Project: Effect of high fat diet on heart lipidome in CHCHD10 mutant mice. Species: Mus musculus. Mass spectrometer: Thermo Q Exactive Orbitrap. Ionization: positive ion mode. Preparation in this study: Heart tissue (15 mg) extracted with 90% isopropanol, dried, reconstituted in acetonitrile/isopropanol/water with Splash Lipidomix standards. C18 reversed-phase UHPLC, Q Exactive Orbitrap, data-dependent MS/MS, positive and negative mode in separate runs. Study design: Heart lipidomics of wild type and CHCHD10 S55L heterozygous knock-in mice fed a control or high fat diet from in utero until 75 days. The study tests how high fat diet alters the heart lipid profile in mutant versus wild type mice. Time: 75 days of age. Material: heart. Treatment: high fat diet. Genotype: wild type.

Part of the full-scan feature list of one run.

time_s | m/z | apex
1421 | 897.680 | 2.2e6
1421 | 897.864 | 2.1e6
1421 | 897.698 | 1.4e6
1421 | 904.738 | 1.2e6
1421 | 1034.849 | 8.9e5
1421 | 761.586 | 4.0e5
1422 | 951.740 | 6.0e6
1422 | 952.833 | 3.0e6
1422 | 902.815 | 2.3e6
1422 | 781.709 | 1.8e6
1422 | 977.756 | 1.7e6
1422 | 888.800 | 1.3e6
1422 | 1048.831 | 1.1e6
1422 | 409.382 | 8.9e5
1422 | 823.677 | 8.2e5
1422 | 891.682 | 7.6e5
1422 | 958.785 | 7.3e5
1422 | 521.456 | 4.1e5
1424 | 1030.878 | 3.4e6
1424 | 1016.863 | 2.7e6
1424 | 955.850 | 2.2e6
1424 | 988.832 | 1.5e6
1424 | 967.714 | 1.3e6
1424 | 1056.894 | 1.1e6
1424 | 1003.849 | 9.9e5
1425 | 1004.864 | 4.9e6
1425 | 925.724 | 4.1e6
1425 | 990.848 | 3.6e6
1425 | 1173.802 | 1.7e6
1425 | 941.699 | 1.2e6
1425 | 1042.877 | 7.9e5
1426 | 832.738 | 7.1e6
1426 | 780.707 | 3.7e6
1426 | 426.466 | 1.7e6
1426 | 623.503 | 6.1e5
1427 | 806.722 | 5.1e6
1427 | 706.649 | 1.4e6
1427 | 978.760 | 1.4e6
1427 | 792.553 | 1.0e6
1427 | 1004.775 | 8.1e5
1427 | 1057.899 | 6.0e5
1428 | 931.773 | 9.5e5
1428 | 1050.847 | 8.6e5
1428 | 956.768 | 5.9e5
1428 | 971.738 | 4.2e5
1430 | 953.755 | 6.8e6
1430 | 1032.893 | 5.8e6
1430 | 964.832 | 3.9e6
1430 | 894.809 | 1.3e6
1431 | 908.769 | 4.5e6
1431 | 1024.830 | 4.5e6
1431 | 1018.878 | 3.5e6
1431 | 920.825 | 2.7e6
1431 | 943.714 | 2.6e6
1431 | 969.728 | 1.9e6
1431 | 947.842 | 1.7e6
1431 | 960.800 | 1.7e6
1431 | 626.522 | 7.9e5
1432 | 768.706 | 7.2e6
1432 | 934.784 | 4.3e6
1432 | 851.708 | 2.5e6
1432 | 979.772 | 2.1e6
1432 | 1091.881 | 2.0e6
1432 | 1058.909 | 1.2e6
1432 | 832.811 | 1.1e6
1432 | 864.801 | 6.3e5
1433 | 904.830 | 2.8e6
1433 | 858.825 | 1.2e6
1435 | 916.832 | 6.7e6
1435 | 575.503 | 5.4e6
1435 | 890.817 | 3.2e6
1435 | 549.488 | 1.4e6
1436 | 930.847 | 6.6e6
1436 | 919.715 | 5.4e6
1436 | 855.740 | 3.8e6
1436 | 547.471 | 7.0e5
1437 | 928.830 | 6.2e6
1437 | 768.664 | 4.5e6
1437 | 1019.882 | 3.2e6
1437 | 893.700 | 2.8e6
1437 | 1036.863 | 2.2e6
1437 | 573.487 | 9.3e5
1438 | 769.668 | 3.7e6
1439 | 910.785 | 6.2e6
1439 | 936.800 | 6.0e6
1439 | 856.747 | 2.3e6
1442 | 809.741 | 3.5e6
1442 | 963.817 | 2.7e6
1442 | 902.729 | 1.8e6
1442 | 990.845 | 1.4e6
1442 | 989.832 | 1.2e6
1443 | 628.537 | 1.1e6
1444 | 1020.894 | 6.2e6
1444 | 1026.846 | 4.5e6
1444 | 782.723 | 4.4e6
1444 | 409.382 | 1.8e6
1444 | 991.845 | 1.6e6
1445 | 808.738 | 6.0e6
1445 | 786.600 | 1.7e6
1445 | 760.584 | 1.3e6
1447 | 937.804 | 3.9e6
1447 | 945.730 | 3.5e6
1447 | 908.776 | 2.1e6
1447 | 1061.929 | 2.1e6
1447 | 971.744 | 1.9e6
1447 | 1060.924 | 1.8e6
1447 | 625.519 | 1.5e6
1447 | 651.534 | 1.1e6
1448 | 962.815 | 2.9e6
1448 | 981.787 | 2.6e6
1448 | 904.775 | 2.4e6
1448 | 1092.893 | 2.1e6
1448 | 1005.860 | 2.0e6
1449 | 810.749 | 1.6e6
1449 | 708.664 | 1.5e6
1450 | 886.861 | 2.1e6
1451 | 604.537 | 4.9e6
1453 | 901.684 | 3.8e6
1453 | 549.487 | 3.0e6
1453 | 965.832 | 2.9e6
1453 | 792.554 | 1.3e6
1454 | 858.763 | 3.5e6
1454 | 885.860 | 2.7e6
1454 | 892.831 | 2.3e6
1454 | 896.719 | 1.4e6
1454 | 1038.881 | 1.2e6
1455 | 931.851 | 6.3e6
1455 | 523.472 | 3.4e6
1456 | 901.878 | 6.5e6
1456 | 578.522 | 4.9e6
1456 | 551.503 | 4.7e6
1456 | 906.848 | 1.3e6
1457 | 857.760 | 5.5e6
1457 | 921.728 | 4.5e6
1457 | 895.716 | 2.9e6
1459 | 853.727 | 3.0e6
1460 | 371.315 | 4.3e6
1460 | 964.831 | 4.0e6
1461 | 946.785 | 2.8e6
1461 | 930.759 | 1.7e6
1461 | 860.770 | 1.2e6
1462 | 1028.861 | 3.1e6
1462 | 856.774 | 2.8e6
1462 | 991.850 | 1.2e6
1462 | 871.758 | 7.8e5
1463 | 1022.909 | 5.7e6
1463 | 1062.941 | 2.1e6
1463 | 990.846 | 1.1e6
1463 | 972.802 | 9.4e5
1463 | 664.457 | 8.7e5
1465 | 947.744 | 2.5e6
1465 | 973.759 | 1.6e6
1465 | 919.770 | 1.4e6
1466 | 906.791 | 6.3e6
1466 | 983.801 | 2.4e6
1466 | 1007.874 | 1.7e6
1466 | 1048.927 | 1.2e6
1467 | 966.846 | 4.7e6
1467 | 880.775 | 2.6e6
1467 | 768.554 | 2.5e6
1467 | 832.774 | 1.3e6
1468 | 923.746 | 4.2e6
1468 | 1030.875 | 3.2e6
1468 | 372.319 | 1.7e6
1469 | 960.838 | 1.6e6
1471 | 629.550 | 4.1e6
1472 | 898.737 | 2.0e6
1473 | 885.791 | 5.2e6
1473 | 602.522 | 3.6e6
1473 | 855.738 | 3.5e6
1473 | 911.812 | 3.0e6
1473 | 861.775 | 1.0e6
1474 | 933.867 | 7.0e6
1474 | 924.749 | 3.6e6
1474 | 630.554 | 8.6e5
1475 | 897.729 | 3.6e6
1475 | 894.845 | 2.0e6
1477 | 812.655 | 6.9e6
1477 | 935.825 | 5.6e6
1477 | 795.627 | 2.4e6
1477 | 949.759 | 2.1e6
1477 | 881.816 | 1.9e6
1477 | 663.454 | 1.6e6
1478 | 792.552 | 1.4e6
1478 | 997.898 | 1.3e6
1479 | 1024.926 | 2.7e6
1479 | 992.861 | 1.7e6
1479 | 863.789 | 9.9e5
1480 | 1038.939 | 3.2e6
1480 | 868.781 | 8.1e5
1481 | 858.790 | 6.0e6
1481 | 893.792 | 1.6e6
1481 | 950.766 | 1.1e6
1481 | 796.737 | 8.4e5
1481 | 625.519 | 7.0e5
1483 | 959.802 | 6.0e6
1483 | 985.818 | 2.4e6
1483 | 915.775 | 1.8e6
1483 | 1064.956 | 1.2e6
1483 | 958.790 | 1.0e6
